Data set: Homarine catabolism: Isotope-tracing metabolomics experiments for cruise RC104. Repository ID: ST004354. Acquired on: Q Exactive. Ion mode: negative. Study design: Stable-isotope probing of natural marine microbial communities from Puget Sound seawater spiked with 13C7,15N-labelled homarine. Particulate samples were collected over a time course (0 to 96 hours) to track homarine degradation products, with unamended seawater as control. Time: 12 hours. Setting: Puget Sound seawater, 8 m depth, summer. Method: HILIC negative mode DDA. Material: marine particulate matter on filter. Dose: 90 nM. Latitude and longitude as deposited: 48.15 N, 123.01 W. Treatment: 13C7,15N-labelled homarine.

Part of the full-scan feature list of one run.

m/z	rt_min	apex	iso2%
138.0185	19.70	2.0e4	-
61.0161	19.70	1.7e4	-
119.0351	19.70	1.7e4	-
203.0570	19.70	1.6e4	-
123.0300	19.70	1.5e4	-
147.0553	19.70	1.3e4	-
162.9591	19.72	6.1e4	-
297.8855	19.72	2.2e4	-
225.0888	19.72	1.6e4	-
254.9259	19.74	1.3e4	-
335.8511	19.76	1.6e4	-
160.9533	19.76	1.5e4	-
97.0030	19.79	1.4e4	-
131.0433	19.79	1.4e4	-
61.1148	19.81	7.4e4	-
249.8958	19.81	1.9e4	-
286.8884	19.81	1.8e4	-
61.0157	19.81	1.5e4	-
138.9404	19.85	1.3e4	-
172.9695	19.87	4.1e4	-
221.1540	19.87	2.2e4	-
255.0997	19.87	1.6e4	-
132.0386	19.87	1.5e4	-
217.0725	19.87	1.5e4	-
203.9283	19.87	1.4e4	-
211.2806	19.90	3.8e4	-
212.0188	19.90	2.9e4	-
235.1210	19.90	2.0e4	-
224.9066	19.90	2.0e4	-
327.8629	19.90	1.9e4	-
256.9108	19.90	1.7e4	-
192.0772	19.90	1.5e4	-
122.0236	19.92	1.5e4	-
199.0620	19.94	2.0e4	-
220.0836	19.94	1.6e4	-
61.0165	19.96	2.8e4	-
158.9336	19.96	1.7e4	-
141.9653	19.96	1.6e4	-
241.9070	19.96	1.5e4	-
227.9153	19.98	1.8e4	-
158.9554	19.98	1.6e4	-
143.0352	19.98	1.5e4	-
254.9190	19.98	1.5e4	-
291.8686	20.00	2.3e4	-
253.9024	20.00	1.7e4	-
184.0066	20.03	1.7e4	-
123.0664	20.05	1.6e4	-
61.1146	20.07	8.4e4	-
106.9424	20.07	1.8e4	-
98.9655	20.09	6.4e4	-
121.0283	20.09	3.5e4	-
125.8986	20.09	1.5e4	-
73.0156	20.09	1.5e4	-
121.0589	20.09	1.5e4	-
212.0174	20.11	4.7e4	-
120.0191	20.11	3.4e4	-
106.0479	20.11	1.7e4	-
172.0507	20.11	1.5e4	-
216.0768	20.11	1.4e4	-
153.0659	20.11	1.3e4	-
61.0018	20.14	2.5e4	-
288.8865	20.14	2.3e4	-
211.0666	20.14	1.7e4	-
157.0105	20.14	1.5e4	-
155.0354	20.14	1.4e4	-
202.9180	20.14	1.4e4	-
211.0621	20.14	1.4e4	-
141.0003	20.16	8.5e4	-
111.0187	20.16	7.4e4	-
140.0454	20.16	6.3e4	-
76.9867	20.16	5.5e4	-
96.0078	20.16	4.8e4	-
84.0271	20.16	3.0e4	-
293.1759	20.16	1.3e4	-
61.9980	20.18	3.4e4	-
296.8829	20.18	2.9e4	-
61.0166	20.18	2.1e4	-
264.8995	20.18	2.1e4	-
243.0997	20.18	1.6e4	-
102.0184	20.18	1.5e4	-
121.0283	20.22	3.2e4	-
297.8856	20.22	1.5e4	-
181.9581	20.22	1.3e4	-
61.1147	20.24	9.8e4	-
211.2800	20.24	4.8e4	-
61.0033	20.24	2.1e4	-
94.0034	20.26	6.0e4	-
117.0194	20.26	4.9e4	-
191.0567	20.26	4.3e4	-
115.0137	20.26	3.1e4	-
107.0367	20.26	3.0e4	-
203.0570	20.26	2.8e4	-
133.0315	20.26	2.7e4	-
200.0935	20.26	2.5e4	-
200.0570	20.26	2.4e4	-
143.0352	20.26	2.3e4	-
168.0406	20.26	2.0e4	-
169.0511	20.26	2.0e4	-
172.0508	20.26	1.9e4	-
72.9918	20.26	1.9e4	-
362.8547	20.26	1.8e4	-
119.0351	20.26	1.5e4	-
156.0405	20.26	1.5e4	-
146.0462	20.26	1.5e4	-
141.9653	20.26	1.5e4	-
131.0432	20.26	1.3e4	-
178.0725	20.26	1.3e4	-
212.1314	20.29	4.3e4	-
228.0695	20.29	2.8e4	-
290.8662	20.29	1.8e4	-
328.8793	20.31	3.0e4	-
228.9315	20.31	2.9e4	-
255.9006	20.31	2.5e4	-
253.9025	20.31	2.4e4	-
84.0442	20.31	2.1e4	-
212.1230	20.31	1.8e4	-
151.0696	20.31	1.3e4	-
121.0283	20.33	3.2e4	-
227.9153	20.33	1.6e4	-
190.0614	20.33	1.5e4	-
203.9283	20.33	1.4e4	-
334.8800	20.33	1.4e4	-
90.0085	20.35	9.0e4	-
160.0619	20.35	2.8e4	-
176.0821	20.35	2.0e4	-
225.0889	20.35	1.6e4	-
61.0257	20.35	1.5e4	-
201.0775	20.37	4.1e4	-
204.9125	20.37	2.0e4	-
167.0565	20.37	2.0e4	-
224.9067	20.37	1.9e4	-
305.8739	20.37	1.9e4	-
118.0035	20.37	1.8e4	-
118.9409	20.39	4.0e4	-
98.9546	20.39	2.8e4	-
129.0294	20.39	2.1e4	-
192.9093	20.39	1.8e4	-
212.0256	20.39	1.7e4	-
157.0107	20.39	1.6e4	-
238.9484	20.39	1.5e4	-
216.0764	20.39	1.3e4	-
152.9166	20.41	3.2e4	-
286.8885	20.44	1.9e4	-
232.0836	20.44	1.6e4	-
150.9371	20.44	1.4e4	-
142.9621	20.46	1.8e4	-
112.0028	20.46	1.5e4	-
199.0621	20.46	1.5e4	-
66.0085	20.48	1.0e5	-
123.0300	20.48	1.4e4	-
61.0361	20.50	3.7e4	-
121.9542	20.50	2.0e4	-
72.0078	20.50	2.0e4	-
196.9350	20.53	3.3e4	-
61.0164	20.53	3.0e4	-
297.8855	20.53	2.1e4	-
182.9548	20.53	1.6e4	-
293.8651	20.53	1.4e4	-
157.0105	20.55	1.5e4	-
380.8529	20.55	1.5e4	-
249.8957	20.55	1.4e4	-
254.9260	20.55	1.4e4	-
241.9070	20.57	1.4e4	-
124.0392	20.57	1.3e4	-
180.9573	20.59	7.5e4	-
157.0107	20.61	1.8e4	-
159.0303	20.61	1.8e4	-
122.0235	20.61	1.4e4	-
202.9178	20.61	1.3e4	-
90.0085	20.63	1.1e5	-
116.0242	20.63	6.0e4	-
146.0713	20.63	5.8e4	-
178.0614	20.63	3.4e4	-
143.0352	20.63	2.5e4	-
119.0350	20.63	1.9e4	-
147.0553	20.63	1.8e4	-
362.8549	20.63	1.8e4	-
125.0708	20.63	1.8e4	-
158.0350	20.63	1.7e4	-
196.0622	20.63	1.7e4	-
106.0477	20.63	1.6e4	-
256.9110	20.63	1.3e4	-
155.0354	20.63	1.3e4	-
129.0546	20.65	1.9e4	-
232.0834	20.65	1.6e4	-
238.9072	20.68	1.8e4	-
237.1241	20.68	1.7e4	-
121.0282	20.70	4.0e4	-
344.8513	20.70	1.8e4	-
143.9146	20.70	1.3e4	-
199.0620	20.72	1.4e4	-
277.8895	20.74	2.2e4	-
61.0038	20.74	1.4e4	-
274.8809	20.76	2.6e4	-
199.1696	20.76	1.8e4	-
61.1148	20.79	8.8e4	-
211.2802	20.79	3.9e4	-
61.0165	20.80	3.0e4	-
143.0450	20.80	2.1e4	-
288.8864	20.80	2.0e4	-
